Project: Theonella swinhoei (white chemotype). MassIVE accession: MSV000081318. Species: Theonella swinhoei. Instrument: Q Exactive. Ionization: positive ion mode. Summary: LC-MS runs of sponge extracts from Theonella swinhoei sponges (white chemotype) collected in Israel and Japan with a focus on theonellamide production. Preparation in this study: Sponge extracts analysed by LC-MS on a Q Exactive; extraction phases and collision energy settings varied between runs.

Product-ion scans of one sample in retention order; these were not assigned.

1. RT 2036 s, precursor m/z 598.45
89.0603 = 12; 133.0860 = 6; 171.1379 = 6; 255.2317 = 100;
256.2350 = 19

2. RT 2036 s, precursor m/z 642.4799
89.0602 = 20; 133.0860 = 6; 171.1379 = 61; 172.1412 = 9;
255.2316 = 100; 256.2348 = 19

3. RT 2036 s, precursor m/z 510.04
117.0912 = 6; 184.0732 = 30; 255.2315 = 100; 256.2348 = 17

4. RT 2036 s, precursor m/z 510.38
115.0756 = 4; 117.0912 = 7; 184.0733 = 32; 255.2315 = 100;
256.2349 = 20

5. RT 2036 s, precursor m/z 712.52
171.1379 = 29; 199.1692 = 35; 200.1725 = 4; 255.2316 = 100;
256.2348 = 14

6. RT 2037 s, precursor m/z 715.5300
171.1378 = 8; 199.1690 = 8; 200.1725 = 5; 227.2003 = 28;
255.2315 = 100; 256.2347 = 25

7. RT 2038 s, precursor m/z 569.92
133.0860 = 26; 157.1223 = 6; 175.1331 = 11; 177.1119 = 7;
227.2003 = 83; 228.2037 = 16; 255.2316 = 100; 256.2350 = 22;
257.2461 = 5; 307.2618 = 4; 362.1392 = 5

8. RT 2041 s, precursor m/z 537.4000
115.0756 = 7; 117.0912 = 11; 135.1167 = 5; 149.1325 = 4;
175.1329 = 5; 219.2111 = 4; 255.2315 = 100; 256.2350 = 17;
268.2995 = 12; 299.0612 = 14; 300.0616 = 4; 356.3156 = 20;
357.3186 = 5

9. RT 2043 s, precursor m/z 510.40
115.0757 = 4; 117.0912 = 7; 184.0733 = 35; 255.2315 = 100;
256.2349 = 19

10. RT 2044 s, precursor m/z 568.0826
123.1170 = 5; 133.0859 = 13; 135.1169 = 5; 157.1221 = 10;
173.0715 = 6; 174.0722 = 4; 175.1329 = 19; 202.0929 = 5;
219.2103 = 5; 227.2003 = 76; 228.2037 = 9; 233.1739 = 7;
243.2315 = 5; 255.2315 = 100; 256.2352 = 17; 257.2471 = 5;
362.1396 = 6; 425.8270 = 5

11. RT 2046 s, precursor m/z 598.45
89.0603 = 10; 133.0860 = 6; 171.1379 = 6; 255.2317 = 100;
256.2350 = 19

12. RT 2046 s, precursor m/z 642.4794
89.0603 = 19; 133.0860 = 6; 171.1378 = 8; 255.2316 = 100;
256.2348 = 19
